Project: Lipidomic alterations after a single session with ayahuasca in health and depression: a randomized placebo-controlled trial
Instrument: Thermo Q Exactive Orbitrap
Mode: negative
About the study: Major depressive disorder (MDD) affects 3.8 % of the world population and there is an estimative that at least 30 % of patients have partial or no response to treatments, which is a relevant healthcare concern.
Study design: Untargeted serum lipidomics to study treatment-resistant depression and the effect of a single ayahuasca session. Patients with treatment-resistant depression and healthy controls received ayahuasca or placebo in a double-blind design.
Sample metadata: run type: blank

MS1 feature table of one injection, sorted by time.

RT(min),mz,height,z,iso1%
13.29,547.990,3.5e5,-,-
13.29,359.208,2.5e5,-,-
13.29,271.155,1.7e5,-,-
13.30,287.045,3.7e5,-,-
13.30,224.023,3.4e5,-,-
13.30,385.043,2.8e5,-,-
13.30,314.928,2.8e5,-,-
13.30,303.040,2.6e5,-,-
13.30,251.054,2.0e5,-,-
13.31,424.952,3.6e5,-,-
13.31,388.030,3.4e5,-,-
13.31,169.051,3.2e5,-,-
13.31,550.921,2.6e5,-,-
13.31,199.061,2.5e5,-,-
13.31,183.103,2.3e5,-,-
13.31,396.931,2.2e5,-,-
13.31,529.038,2.1e5,-,-
13.31,506.955,2.1e5,-,-
13.31,399.202,2.0e5,-,-
13.32,209.004,3.7e5,-,-
13.32,213.077,3.4e5,-,-
13.32,146.054,2.8e5,-,-
13.32,452.940,2.6e5,-,-
13.32,348.966,2.4e5,-,-
13.32,117.056,2.3e5,-,-
13.32,378.058,1.8e5,-,-
13.32,433.208,1.8e5,-,-
13.34,208.935,3.4e5,-,-
13.34,125.061,3.3e5,-,-
13.34,498.965,3.2e5,-,-
13.34,129.976,3.2e5,-,-
13.34,785.007,3.1e5,-,-
13.34,418.969,3.0e5,-,-
13.34,220.981,2.5e5,-,-
13.34,402.000,2.5e5,-,-
13.34,183.033,2.3e5,-,-
13.34,375.239,2.2e5,-,-
13.34,213.113,2.2e5,-,-
13.34,340.987,2.1e5,-,-
13.34,146.969,1.8e5,-,-
13.35,516.935,3.1e5,-,-
13.35,678.958,2.7e5,-,-
13.35,623.976,2.6e5,-,-
13.35,429.213,1.9e5,-,-
13.36,492.961,3.7e5,-,-
13.36,385.002,3.0e5,-,-
13.36,122.061,2.7e5,-,-
13.36,198.113,2.3e5,-,-
13.36,592.921,1.7e5,-,-
13.37,352.978,3.6e5,-,-
13.37,462.969,2.9e5,-,-
13.37,412.950,2.8e5,-,-
13.37,523.331,2.7e5,-,-
13.37,674.923,1.5e5,-,-
13.39,342.949,3.8e5,-,-
13.39,580.969,3.7e5,-,-
13.39,351.016,3.6e5,-,-
13.39,188.972,3.3e5,-,-
13.39,509.005,3.1e5,-,-
13.39,750.908,2.7e5,-,-
13.39,196.952,2.6e5,-,-
13.39,173.957,2.4e5,-,-
13.39,270.975,2.3e5,-,-
13.39,412.896,2.1e5,-,-
13.39,617.958,2.1e5,-,-
13.39,592.970,1.9e5,-,-
13.39,162.020,1.3e5,-,-
13.40,205.962,3.2e5,-,-
13.40,510.967,3.0e5,-,-
13.40,336.952,2.5e5,-,-
13.40,380.005,2.2e5,-,-
13.40,369.968,2.0e5,-,-
13.40,220.011,1.9e5,-,-
13.40,365.137,1.8e5,-,-
13.41,361.980,3.0e5,-,-
13.41,206.980,2.9e5,-,-
13.41,433.019,2.4e5,-,-
13.41,255.124,2.4e5,-,-
13.42,610.995,3.5e5,-,-
13.42,738.960,3.4e5,-,-
13.42,383.014,3.0e5,-,-
13.42,454.941,2.8e5,-,-
13.42,255.949,2.6e5,-,-
13.42,256.946,2.5e5,-,-
13.42,764.975,2.1e5,-,-
13.43,416.974,3.7e5,-,-
13.43,336.966,3.4e5,-,-
13.43,470.280,3.0e5,-,-
13.43,616.985,2.5e5,-,-
13.43,510.329,2.4e5,-,-
13.43,139.007,2.3e5,-,-
13.43,606.026,1.8e5,-,-
13.45,542.992,2.7e5,-,-
13.45,832.911,2.6e5,-,-
13.45,534.986,2.5e5,-,-
13.45,666.994,2.1e5,-,-
13.45,687.027,1.8e5,-,-
13.46,518.966,3.8e5,-,-
13.46,344.038,3.7e5,-,-
13.46,352.918,3.1e5,-,-
13.46,363.008,2.9e5,-,-
13.46,301.002,2.9e5,-,-
13.46,502.989,2.8e5,-,-
13.46,836.937,1.9e5,-,-
13.47,361.990,3.7e5,-,-
13.47,276.931,3.4e5,-,-
13.47,345.035,3.3e5,-,-
13.47,285.994,3.2e5,-,-
13.47,189.007,3.1e5,-,-
13.47,189.980,3.0e5,-,-
13.47,636.975,2.9e5,-,-
13.47,584.991,2.5e5,-,-
13.47,382.982,2.3e5,-,-
13.47,395.983,2.1e5,-,-
13.47,412.937,2.1e5,-,-
13.47,260.982,1.8e5,-,-
13.47,391.198,1.3e5,-,-
13.47,174.955,1.3e5,-,-
13.48,814.945,3.0e5,-,-
13.48,451.211,3.0e5,-,-
13.48,763.013,2.9e5,-,-
13.48,425.040,2.7e5,-,-
13.48,704.008,2.6e5,-,-
13.48,912.921,2.5e5,-,-
13.48,481.221,1.9e5,-,-
13.48,630.958,1.7e5,-,-
13.48,576.947,1.7e5,-,-
13.48,375.239,1.6e5,-,-
13.48,515.301,1.5e5,-,-
13.50,657.957,2.5e5,-,-
13.50,569.951,2.5e5,-,-
13.50,583.029,2.0e5,-,-
13.50,536.271,2.0e5,-,-
13.50,185.028,1.8e5,-,-
13.50,377.989,1.7e5,-,-
13.51,219.999,3.4e5,-,-
13.51,157.036,3.0e5,-,-
13.51,331.140,2.7e5,-,-
13.51,860.993,2.6e5,-,-
13.51,343.176,2.1e5,-,-
13.51,330.947,1.9e5,-,-
13.51,421.051,1.9e5,-,-
13.51,449.098,1.5e5,-,-
13.52,234.976,3.4e5,-,-
13.52,333.156,2.6e5,-,-
13.52,317.197,1.8e5,-,-
13.52,159.015,1.7e5,-,-
13.52,353.137,1.3e5,-,-
13.53,345.156,2.4e5,-,-
13.53,459.260,2.1e5,-,-
13.53,682.012,2.1e5,-,-
13.53,375.166,1.6e5,-,-
13.53,371.208,1.6e5,-,-
13.53,125.900,1.6e5,-,-
13.53,508.357,1.6e5,-,-
13.54,445.244,2.6e5,-,-
13.54,509.252,1.7e5,-,-
13.54,218.043,1.7e5,-,-
13.54,779.590,1.7e5,-,-
13.54,229.108,1.7e5,-,-
13.54,200.950,1.2e5,-,-
13.55,475.255,2.6e5,-,-
13.55,357.192,2.3e5,-,-
13.55,331.176,1.9e5,-,-
13.55,389.218,1.7e5,-,-
13.55,419.265,1.5e5,-,-
13.55,545.333,1.2e5,-,-
13.57,423.179,2.2e5,-,-
13.57,429.249,1.9e5,-,-
13.57,525.247,1.6e5,-,-
13.57,855.978,1.5e5,-,-
13.57,218.001,1.5e5,-,-
13.57,371.171,1.5e5,-,-
13.57,543.284,1.4e5,-,-
13.57,459.224,1.3e5,-,-
13.58,776.614,2.3e5,-,-
13.58,503.286,1.9e5,-,-
13.58,417.250,1.6e5,-,-
13.58,687.571,1.5e5,-,-
13.58,287.113,1.5e5,-,-
13.58,255.124,1.5e5,-,-
13.58,327.181,1.4e5,-,-
13.58,438.198,1.2e5,-,-
13.58,501.271,1.1e5,-,-
13.58,357.156,1.1e5,-,-
13.58,184.098,1.1e5,-,-
13.59,127.040,2.9e5,-,-
13.59,403.270,1.7e5,-,-
13.59,473.239,1.4e5,-,-
13.59,487.291,1.2e5,-,-
13.59,575.953,1.1e5,-,-
13.60,819.595,1.8e5,-,-
13.60,429.213,1.7e5,-,-
13.60,616.990,1.7e5,-,-
13.60,163.040,1.6e5,-,-
13.60,552.266,1.3e5,-,-
13.60,361.187,1.3e5,-,-
13.60,203.093,9.2e4,-,-
13.62,141.012,3.1e5,-,-
13.62,226.145,2.0e5,-,-
13.62,303.181,1.7e5,-,-
13.62,443.229,1.1e5,-,-
13.63,473.276,2.1e5,-,-
13.63,301.166,1.8e5,-,-
13.63,391.198,1.7e5,-,-
13.63,583.029,1.7e5,-,-
13.63,367.029,1.4e5,-,-
13.63,327.145,1.3e5,-,-
13.63,487.254,1.1e5,-,-
13.63,146.969,1.1e5,-,-
13.63,161.045,9.9e4,-,-
13.64,141.023,3.5e5,-,-
13.64,403.198,2.0e5,-,-
13.64,531.317,2.0e5,-,-
13.64,197.963,1.8e5,-,-
13.64,401.218,1.8e5,-,-
13.64,450.199,1.5e5,-,-
13.64,129.976,1.3e5,-,-
13.64,457.281,1.2e5,-,-
13.64,127.996,1.1e5,-,-
13.64,461.276,1.1e5,-,-
13.65,489.270,1.7e5,-,-
13.65,461.240,1.6e5,-,-
13.65,361.980,1.5e5,-,-
13.65,313.239,1.4e5,-,-
13.66,216.920,3.5e5,-,-
13.66,125.900,3.4e5,-,-
13.66,117.056,2.0e5,-,-
13.66,379.055,1.7e5,-,-
13.66,216.969,1.6e5,-,-
13.66,204.993,1.5e5,-,-
13.66,171.066,1.5e5,-,-
13.66,627.018,1.2e5,-,-
13.66,656.956,1.2e5,-,-
13.66,291.007,1.2e5,-,-
13.66,419.265,1.1e5,-,-
13.66,345.192,1.0e5,-,-
13.66,214.153,1.0e5,-,-
13.68,141.011,3.4e5,-,-
13.68,778.587,2.1e5,-,-
13.68,375.202,1.7e5,-,-
13.68,118.969,1.6e5,-,-
13.68,137.025,1.5e5,-,-
13.68,237.993,1.1e5,-,-
13.68,381.337,8.8e4,-,-
13.68,213.016,8.2e4,-,-
13.69,202.997,2.9e5,-,-
13.69,216.982,1.7e5,-,-
13.69,606.986,1.1e5,-,-
13.69,201.102,8.2e4,-,-
13.70,179.071,9.4e4,-,-
13.70,283.155,8.9e4,-,-
13.71,136.863,2.8e5,-,-
13.71,140.973,1.7e5,-,-
13.71,141.025,1.2e5,-,-
13.71,181.087,6.2e4,-,-
13.73,141.011,3.0e5,-,-
13.73,226.145,1.1e5,-,-
13.74,174.002,2.3e5,-,-
13.74,171.028,1.3e5,-,-
13.74,245.139,7.5e4,-,-
13.75,434.920,3.4e5,-,-
13.75,247.014,2.4e5,-,-
13.75,217.086,1.8e5,-,-
13.75,122.025,1.0e5,-,-
13.75,231.036,7.0e4,-,-
13.75,287.151,6.4e4,-,-
13.76,358.935,3.2e5,-,-
13.76,148.970,1.9e5,-,-
13.76,516.923,1.7e5,-,-
13.76,147.963,9.6e4,-,-
13.76,359.207,8.9e4,-,-
13.78,352.917,3.8e5,-,-
13.78,282.948,2.0e5,-,-
13.78,178.951,1.4e5,-,-
13.78,440.937,1.2e5,-,-
13.78,216.909,8.9e4,-,-
13.78,292.905,8.5e4,-,-
13.78,260.954,8.4e4,-,-
13.78,103.040,6.5e4,-,-
13.79,117.019,3.0e5,-,-
13.79,230.028,1.1e5,-,-
13.79,197.118,8.0e4,-,-
13.79,136.016,7.4e4,-,-
13.79,459.260,6.8e4,-,-
13.79,299.186,6.7e4,-,-
13.79,270.215,6.4e4,-,-
13.80,197.963,2.0e5,-,-
13.80,223.798,1.8e5,-,-
13.80,141.012,1.6e5,-,-
13.81,363.043,6.8e4,-,-
13.81,390.312,6.6e4,-,-
13.81,452.072,6.3e4,-,-
13.82,225.796,8.4e4,-,-
13.82,165.056,7.9e4,-,-
13.82,361.187,6.4e4,-,-
13.82,201.997,6.4e4,-,-
13.84,137.061,6.5e4,-,-
13.85,285.271,7.0e4,-,-
13.85,412.895,6.1e4,-,-
13.87,141.012,7.4e4,-,-
13.87,160.911,6.4e4,-,-
13.87,341.270,6.4e4,-,-
13.87,330.947,6.1e4,-,-
13.89,226.987,6.5e4,-,-
13.89,540.321,6.5e4,-,-
13.92,333.156,7.3e4,-,-
13.95,255.161,6.3e4,-,-
13.95,327.145,6.3e4,-,-
13.95,131.061,6.2e4,-,-
